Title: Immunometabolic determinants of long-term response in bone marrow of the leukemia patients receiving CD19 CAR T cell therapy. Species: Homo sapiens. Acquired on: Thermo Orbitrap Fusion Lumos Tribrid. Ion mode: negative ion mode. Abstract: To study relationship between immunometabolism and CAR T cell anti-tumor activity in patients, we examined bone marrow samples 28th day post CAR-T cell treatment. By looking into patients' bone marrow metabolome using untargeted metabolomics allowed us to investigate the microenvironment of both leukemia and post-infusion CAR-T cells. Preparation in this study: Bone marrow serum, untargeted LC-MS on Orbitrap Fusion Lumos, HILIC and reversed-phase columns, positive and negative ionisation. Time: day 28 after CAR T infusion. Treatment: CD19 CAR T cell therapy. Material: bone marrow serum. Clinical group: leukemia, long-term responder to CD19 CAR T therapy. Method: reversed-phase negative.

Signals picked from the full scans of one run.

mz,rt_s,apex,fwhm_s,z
178.2971,58,9.8e5,6,-
586.8825,58,6.4e5,4,-
1070.4699,58,6.1e5,4,-
1143.4471,58,5.0e5,2,-
518.8948,58,4.5e5,4,-
1223.4486,58,4.1e5,3,-
1088.1421,58,3.6e5,5,-
561.9867,58,2.1e5,5,-
1070.1351,59,1.4e6,3,-
1110.1349,59,9.9e5,3,-
623.3940,59,9.9e5,6,2
1276.7585,59,9.2e5,3,-
1167.2934,59,9.0e5,4,-
1002.1470,59,8.7e5,3,-
688.9984,59,8.5e5,7,-
756.9860,59,8.4e5,7,-
1138.4560,59,7.9e5,3,-
1115.4601,59,7.4e5,3,-
553.0233,59,6.3e5,6,-
1209.2736,59,6.1e5,3,-
1344.7473,59,5.3e5,3,-
1352.7336,59,5.2e5,3,-
1048.1415,59,5.2e5,3,-
1042.8161,59,5.1e5,6,-
892.9609,59,5.1e5,6,-
1269.2736,59,4.4e5,3,-
1133.1321,59,4.3e5,3,-
1378.7405,59,3.9e5,3,-
1370.7516,59,3.8e5,3,-
1404.7475,59,3.6e5,4,-
884.8922,59,3.4e5,3,-
1058.1226,59,3.2e5,3,-
850.8972,59,3.2e5,3,-
539.0076,59,2.6e5,6,-
801.9100,59,2.3e5,4,-
1099.3054,59,1.4e6,3,-
1107.2924,59,1.3e6,4,-
1042.1482,59,1.3e6,3,-
1234.7781,59,1.3e6,4,-
665.3751,59,1.2e6,5,2
1092.7971,59,1.2e6,4,-
1024.8097,59,1.2e6,3,-
1087.4730,59,1.1e6,2,-
1133.2990,59,1.1e6,4,2
877.3236,59,1.0e6,4,2
1141.2859,59,1.0e6,3,2
1216.7591,59,1.0e6,3,-
552.8585,59,9.8e5,3,-
824.9734,59,9.4e5,6,-
809.3368,59,9.4e5,3,-
1052.7975,59,8.6e5,2,-
621.0111,59,8.5e5,7,-
1093.1315,59,8.3e5,2,-
997.1576,59,8.0e5,3,-
1155.4601,59,7.6e5,3,-
842.9101,59,7.6e5,5,-
1302.7650,59,7.5e5,4,-
1013.2992,59,7.5e5,3,2
1201.2859,59,7.4e5,4,2
1110.4706,59,7.3e5,3,-
775.3429,59,7.0e5,6,2
979.3051,59,6.6e5,3,-
1007.4717,59,5.9e5,3,-
974.1607,59,5.7e5,2,-
1075.4600,59,5.7e5,4,-
1042.4822,59,5.5e5,3,-
1277.2603,59,5.1e5,2,-
1025.1459,59,4.8e5,3,3
1206.1094,59,4.7e5,5,-
707.3558,59,4.7e5,3,-
1030.1350,59,4.5e5,3,-
1250.7531,59,4.2e5,4,-
1234.0990,59,4.1e5,2,-
1161.4520,59,4.0e5,3,-
1303.2694,59,3.9e5,5,-
103.2046,59,3.9e5,5,-
562.8984,59,3.7e5,6,-
1188.7706,59,3.7e5,2,-
1098.4551,59,3.5e5,3,-
974.4948,59,3.5e5,5,-
767.9150,59,3.2e5,5,-
1076.1274,59,3.1e5,3,-
1114.7770,60,8.8e5,4,-
484.8710,60,6.9e5,4,-
741.3493,60,5.7e5,5,-
960.7846,60,1.2e6,3,-
1054.7806,60,1.1e6,2,-
264.9343,60,1.1e6,5,-
952.7988,60,8.2e5,2,-
239.0167,62,1.2e6,2,-
131.0463,62,1.0e6,2,-
260.9985,62,8.5e5,3,-
334.7916,62,5.5e5,2,-
318.9574,62,4.8e5,2,-
128.0354,63,1.3e6,2,-
132.9003,63,5.0e5,5,-
137.8920,63,3.8e5,8,-
146.0824,63,1.3e6,2,-
196.0748,63,1.1e6,2,-
283.9453,63,9.5e5,3,-
286.0605,63,9.2e5,2,1
193.0358,63,9.1e5,4,-
227.9837,63,8.4e5,2,-
285.9424,63,6.2e5,3,-
343.9012,63,5.8e5,2,-
108.9021,63,5.2e5,5,-
250.9943,63,5.2e5,3,-
341.9044,63,5.1e5,2,-
401.8601,63,4.8e5,2,-
371.9480,63,4.5e5,2,-
429.9071,63,3.9e5,2,-
110.8992,63,3.9e5,5,-
198.0716,63,3.6e5,2,-
459.8191,63,3.3e5,2,-
399.8630,63,3.3e5,3,-
166.0181,63,2.5e5,2,-
517.7775,63,2.5e5,2,-
165.8442,63,2.3e5,18,-
461.8163,63,2.2e5,2,-
457.8217,63,2.2e5,2,-
339.8982,64,1.2e6,2,-
341.8950,64,1.1e6,3,-
232.0472,64,7.2e5,2,-
161.8502,64,6.2e5,19,-
330.9506,64,6.1e5,3,-
332.9477,64,5.2e5,3,-
343.8919,64,3.5e5,2,-
290.0060,64,3.4e5,2,-
403.8572,64,2.9e5,2,-
349.9619,64,2.8e5,2,-
347.9648,64,2.7e5,2,-
234.0444,64,2.3e5,2,-
183.8355,64,2.1e5,8,-
210.0655,64,2.1e5,2,-
292.0032,64,2.0e5,2,-
688.8853,64,2.0e5,3,-
292.0727,65,1.0e6,3,-
217.0475,65,4.7e5,3,-
272.9917,65,4.5e5,3,-
294.0697,65,3.4e5,3,-
274.9886,65,3.2e5,3,-
467.9461,65,2.7e5,2,-
276.9603,65,2.5e5,4,-
403.0368,65,2.4e5,2,-
213.0177,65,2.1e5,3,-
195.0519,65,1.1e6,3,-
219.8666,65,7.4e5,3,-
221.8638,65,6.7e5,4,-
250.0936,65,6.4e5,3,-
139.9848,65,3.6e5,3,-
203.0674,65,3.3e5,3,-
225.0495,65,3.2e5,2,-
223.8610,65,2.3e5,3,-
219.0454,65,2.3e5,3,-
185.0570,65,2.0e5,2,-
181.8390,66,1.0e6,13,-
365.0739,66,9.7e5,3,1
203.7992,66,9.6e5,13,-
165.0407,66,4.8e5,3,-
308.0524,66,4.7e5,3,-
159.8791,66,4.1e5,9,-
423.0331,66,3.6e5,3,-
366.0111,66,2.6e5,2,-
141.8684,66,2.4e5,13,-
187.0728,66,2.4e5,3,-
253.0101,66,2.3e5,3,-
161.8761,66,2.2e5,13,-
130.0512,66,2.1e5,3,-
175.8498,66,2.1e5,13,-
221.9515,66,2.1e5,5,-
425.0301,66,2.1e5,3,-
368.0598,66,5.6e5,3,-
390.0421,66,3.1e5,3,-
258.9827,66,2.7e5,3,-
157.0371,66,2.6e5,3,-
179.0565,67,5.2e5,6,-
130.0625,67,3.3e5,2,-
435.0455,67,2.1e5,3,-
192.9894,67,1.3e6,4,1
243.7557,67,1.3e6,8,-
239.7611,67,1.0e6,11,-
245.7529,67,3.4e5,8,-
202.8026,67,2.3e5,13,-
250.9477,67,2.1e5,4,-
425.0822,68,3.5e5,3,-
296.0872,69,9.3e5,4,1
354.0461,69,4.1e5,3,-
160.0621,69,2.6e5,2,-
412.0052,69,2.0e5,2,-
124.9917,69,2.0e5,5,-
112.9858,69,9.0e5,5,-
197.7998,69,6.4e5,6,-
195.8035,69,5.1e5,7,-
256.0600,69,2.0e5,6,-
539.1401,70,1.4e6,4,1
211.8312,70,2.2e5,19,-
209.8089,70,8.8e5,8,-
163.8472,70,6.1e5,19,-
176.8372,70,6.0e5,10,1
207.8119,70,6.0e5,9,-
